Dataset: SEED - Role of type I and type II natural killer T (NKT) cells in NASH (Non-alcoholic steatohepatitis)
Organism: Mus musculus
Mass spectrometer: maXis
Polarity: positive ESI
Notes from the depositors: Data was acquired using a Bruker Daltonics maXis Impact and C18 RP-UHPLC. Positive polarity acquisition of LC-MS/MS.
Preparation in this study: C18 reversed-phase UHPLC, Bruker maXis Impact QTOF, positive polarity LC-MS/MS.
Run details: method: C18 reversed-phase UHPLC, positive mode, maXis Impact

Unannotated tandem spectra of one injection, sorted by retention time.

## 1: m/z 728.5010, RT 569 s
m/z (Th)  Abundance (%)
728.503  100
117.092  9
175.134  8
389.251  3
233.175  3
186.126  2
331.215  2
313.197  2
320.868  2

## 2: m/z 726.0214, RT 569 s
m/z (Th)  Abundance (%)
117.092  100
175.135  90
186.123  73
233.175  51
115.077  32
176.136  25
291.219  21
389.246  20
255.159  20

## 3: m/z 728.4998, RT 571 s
m/z (Th)  Abundance (%)
728.501  100
117.092  10
175.134  6
233.176  4
186.126  3
157.104  2
389.253  2
313.198  2
545.372  2
81.033  2
621.421  2
291.212  2
603.412  2
429.280  2
118.094  2
487.334  2
371.243  2
115.077  1
447.297  1
215.144  1
331.206  1

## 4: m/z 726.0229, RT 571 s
m/z (Th)  Abundance (%)
117.092  100
175.134  62
233.175  45
186.125  19
505.340  15
291.214  14
215.145  11
679.472  9
176.136  8
234.182  8

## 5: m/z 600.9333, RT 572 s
m/z (Th)  Abundance (%)
157.122  100
115.074  70

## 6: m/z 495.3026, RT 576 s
m/z (Th)  Abundance (%)
495.303  100
226.952  5

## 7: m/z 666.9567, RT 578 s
m/z (Th)  Abundance (%)
87.046  100
646.435  29
203.128  22
664.434  19
200.123  18

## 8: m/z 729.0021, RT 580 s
m/z (Th)  Abundance (%)
729.005  100
727.492  45
175.133  8
117.091  7
447.294  6
89.059  6
505.338  5

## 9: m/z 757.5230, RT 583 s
m/z (Th)  Abundance (%)
757.522  100
117.091  10
175.135  9
233.175  5
291.216  4
186.127  3
389.255  2
313.196  2
371.248  2
215.146  2
244.165  2
679.451  2
255.158  1
447.300  1
118.096  1
115.077  1

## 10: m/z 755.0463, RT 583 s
m/z (Th)  Abundance (%)
117.092  100
175.134  71
233.174  59
186.125  33
313.198  23
157.105  18
389.250  16
447.291  14
215.147  14
291.215  14
115.077  13
176.135  13
314.205  13
545.363  10
118.095  9
661.438  9

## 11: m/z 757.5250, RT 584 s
m/z (Th)  Abundance (%)
757.522  100
117.092  10
175.133  6
233.176  4
186.125  3
313.200  3
389.254  3
505.336  2
157.104  2
621.424  2
291.220  1
429.284  1
737.504  1
226.954  1
176.138  1
679.456  1
215.146  1
447.296  1
99.083  1
563.370  1
622.421  1
81.031  1

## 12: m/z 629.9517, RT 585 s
m/z (Th)  Abundance (%)
157.120  100
99.082  96

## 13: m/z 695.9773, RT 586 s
m/z (Th)  Abundance (%)
87.046  100
203.129  23
675.456  21
175.135  16
145.090  14
676.444  12

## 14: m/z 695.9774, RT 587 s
m/z (Th)  Abundance (%)
87.046  100
203.131  20
693.447  17
175.134  16

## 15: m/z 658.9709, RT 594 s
m/z (Th)  Abundance (%)
157.123  100

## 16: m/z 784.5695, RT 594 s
m/z (Th)  Abundance (%)
117.092  100
175.133  82
233.174  37
186.125  29
157.105  25
291.215  16
389.255  15
215.149  15
447.292  11
429.283  11
176.138  10
313.198  10
371.243  9
81.033  9
563.369  8
115.075  8
487.327  7
679.453  7

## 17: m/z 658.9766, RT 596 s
m/z (Th)  Abundance (%)
157.123  100

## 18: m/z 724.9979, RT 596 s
m/z (Th)  Abundance (%)
87.045  100
203.131  26
704.472  25
117.092  18
399.229  16
145.088  15
417.244  14

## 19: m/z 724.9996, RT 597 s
m/z (Th)  Abundance (%)
87.046  100
203.129  41
117.094  22
417.245  22
200.121  20
101.098  19

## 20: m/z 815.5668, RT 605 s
m/z (Th)  Abundance (%)
815.565  100
117.092  13
175.133  9
233.176  7
389.251  3
215.147  3
186.124  3
99.080  3
291.217  2
157.104  2
313.198  2
81.032  2
255.158  1
244.167  1
447.288  1
115.077  1

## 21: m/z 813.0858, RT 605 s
m/z (Th)  Abundance (%)
117.092  100
175.133  94
233.174  39
186.125  38
118.095  22
255.158  21
291.220  20
176.135  16
429.283  15
157.121  13
487.336  13
157.104  13
349.259  12

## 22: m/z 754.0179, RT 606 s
m/z (Th)  Abundance (%)
87.046  100
751.498  26
203.129  26
200.124  21
117.090  21
261.171  15
417.247  14
184.888  13
284.814  13
573.353  11
734.000  11

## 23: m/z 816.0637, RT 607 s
m/z (Th)  Abundance (%)
816.066  100
117.092  14
814.552  12
175.133  9
186.125  6
233.175  5
389.251  4
215.148  3
371.241  3
313.204  2
157.105  2
115.075  2
545.373  1
176.135  1
795.546  1
737.502  1
429.282  1
603.417  1
679.457  1
505.351  1
621.421  1

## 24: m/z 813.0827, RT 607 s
m/z (Th)  Abundance (%)
117.093  100
175.134  93
233.174  65
186.123  36
157.106  26
99.081  21
291.218  19
87.047  15
255.154  14
371.241  14
429.286  14
313.202  13
244.164  12
176.138  12
118.095  11
372.246  11
389.249  10
215.146  10
738.513  10

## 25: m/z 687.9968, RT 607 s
m/z (Th)  Abundance (%)
157.124  100
686.455  46
685.452  41
177.120  37
684.454  29

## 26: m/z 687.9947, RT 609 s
m/z (Th)  Abundance (%)
157.124  100
685.445  52
215.164  38
184.890  35

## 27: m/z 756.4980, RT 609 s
m/z (Th)  Abundance (%)
756.498  100
87.045  15
203.128  6
261.168  5
81.034  5

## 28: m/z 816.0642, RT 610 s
m/z (Th)  Abundance (%)
816.065  100
814.556  18
117.091  14
175.133  8
186.126  7
233.174  5
447.291  3
115.074  3
157.103  3
313.200  3
389.257  2
563.377  2
679.461  2
176.138  2
737.495  2
81.034  2
118.095  2
814.091  2
291.220  2
505.328  1
215.154  1
813.096  1

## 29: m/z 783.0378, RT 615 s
m/z (Th)  Abundance (%)
87.046  100
203.129  57
117.092  32
780.529  25
233.178  23
341.191  21
417.246  17
200.120  16
319.215  16
779.518  16
566.702  15
649.404  15

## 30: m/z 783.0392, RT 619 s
m/z (Th)  Abundance (%)
781.188  100
87.045  53
356.067  34
357.067  34
203.127  30
355.067  23
781.120  23
373.101  17
225.058  17
299.062  17
302.059  17
281.050  16
374.099  15
431.089  15
360.033  14
432.100  14
313.208  14
361.037  14
301.050  14
285.011  13

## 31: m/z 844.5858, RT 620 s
m/z (Th)  Abundance (%)
844.584  100
117.092  15
175.135  9
186.126  5
233.176  4
313.198  3
291.216  3
842.602  2
157.106  2
255.158  2
244.167  2
389.255  2
115.074  2
842.103  2
81.033  2
621.423  2
447.295  1
215.149  1
737.500  1
371.240  1
843.053  1
331.217  1

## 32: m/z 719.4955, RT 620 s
m/z (Th)  Abundance (%)
719.496  100
157.122  9
87.044  8
717.544  5
215.160  5
422.795  4

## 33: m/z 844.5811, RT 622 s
m/z (Th)  Abundance (%)
844.585  100
117.091  10
175.134  10
186.123  6
233.176  5
157.103  3
255.157  3
291.219  3
215.147  3
447.298  2
505.333  2
841.248  2
87.046  2
603.404  2
487.324  2
244.164  2
841.590  2
115.074  1
842.098  1
81.032  1
795.574  1
313.198  1

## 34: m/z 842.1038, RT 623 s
m/z (Th)  Abundance (%)
175.132  100
117.092  82
233.174  63
186.125  45
215.146  25
115.075  21
273.188  21
157.103  21
389.252  17
447.288  16
313.197  16
234.181  16
291.218  15
563.376  14
87.045  13
371.245  13
244.175  13
737.514  11
564.381  11
99.079  10

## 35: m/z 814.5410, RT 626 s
m/z (Th)  Abundance (%)
814.541  100
87.045  21
117.091  7
203.126  6
200.118  4
812.072  3
475.292  3

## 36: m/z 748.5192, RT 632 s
m/z (Th)  Abundance (%)
748.518  100
157.124  12
177.120  6
215.161  5
226.953  4
429.286  4

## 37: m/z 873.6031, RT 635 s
m/z (Th)  Abundance (%)
873.607  100
175.135  14
117.091  14
186.123  8
233.176  8
215.149  4
389.247  4
81.031  3
871.638  3
291.220  3
157.104  3
843.537  3
447.302  3
487.331  2
505.338  2

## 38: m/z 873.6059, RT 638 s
m/z (Th)  Abundance (%)
873.605  100
117.091  18
175.132  13
233.174  8
186.123  7
291.218  4
215.151  3
157.105  3
226.956  3
99.083  3
679.463  3
447.288  3
115.077  3
234.179  3
244.171  3

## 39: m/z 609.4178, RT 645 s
m/z (Th)  Abundance (%)
609.417  100
117.092  9
175.134  6
158.962  5
107.966  4

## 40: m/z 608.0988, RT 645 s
m/z (Th)  Abundance (%)
117.093  100
605.397  64
90.978  53
233.174  44
447.292  44
215.141  43
175.137  41
115.076  38

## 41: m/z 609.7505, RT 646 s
m/z (Th)  Abundance (%)
609.751  100
117.091  7
175.133  7
107.966  4
429.287  3
233.174  3
158.961  3
389.252  2
525.350  2

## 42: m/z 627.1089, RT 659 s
m/z (Th)  Abundance (%)
624.032  100
158.965  59
117.093  50
226.951  35
175.132  34
233.178  26
216.922  20
115.077  18
623.036  17
184.890  17
291.212  17
294.940  16
447.295  15
355.067  15
90.978  15

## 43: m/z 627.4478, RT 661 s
m/z (Th)  Abundance (%)
117.091  100
624.033  94
186.125  79
158.963  78
389.254  77
175.132  72
226.956  62
90.979  59
447.292  51
313.204  50
355.070  37
216.924  33
81.032  31
233.178  30
184.892  30
218.919  28
624.448  28
223.065  27

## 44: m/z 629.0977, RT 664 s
m/z (Th)  Abundance (%)
629.098  100
117.092  8
158.964  8
226.952  7
175.133  5
90.979  5
313.201  4
186.124  3
233.178  3
255.154  3
448.297  2
371.242  2
389.256  2
505.338  2
467.316  2
291.217  2
218.919  2
525.351  2
621.418  2
132.987  2
355.078  2
626.914  2

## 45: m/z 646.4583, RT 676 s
m/z (Th)  Abundance (%)
186.125  100
117.092  93
90.978  72
158.966  66
233.174  66
389.256  61
371.162  54
371.240  51
115.077  50
313.202  47
226.954  45
175.131  42

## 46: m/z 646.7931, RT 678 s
m/z (Th)  Abundance (%)
117.093  100
175.134  63
186.125  46
233.176  46
158.965  31
389.253  25
313.199  21
545.371  21
118.095  20
505.330  20
215.148  19
409.271  17
291.212  17
81.032  17

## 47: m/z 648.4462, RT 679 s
m/z (Th)  Abundance (%)
648.446  100
175.131  7
117.092  6
226.954  4
233.174  4
186.123  4
646.435  4
371.248  4
158.965  3
215.145  3
389.256  3
505.332  3
447.292  3
429.279  3
409.271  3
612.926  2
107.967  2
621.421  2
313.197  2
244.164  2
273.176  2
342.224  2

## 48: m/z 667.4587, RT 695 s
m/z (Th)  Abundance (%)
667.458  100
226.952  28
158.965  23
117.091  7
313.200  5
175.133  5
90.978  5
233.173  3
87.045  3
81.032  3
371.747  2
648.101  2
389.253  2
583.889  2
176.072  2
176.137  2
648.783  2

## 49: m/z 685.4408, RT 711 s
m/z (Th)  Abundance (%)
685.433  100
226.951  23
158.965  23
175.134  13
117.094  12
243.940  11
81.032  10
175.952  10
90.976  10
233.171  9
681.947  8
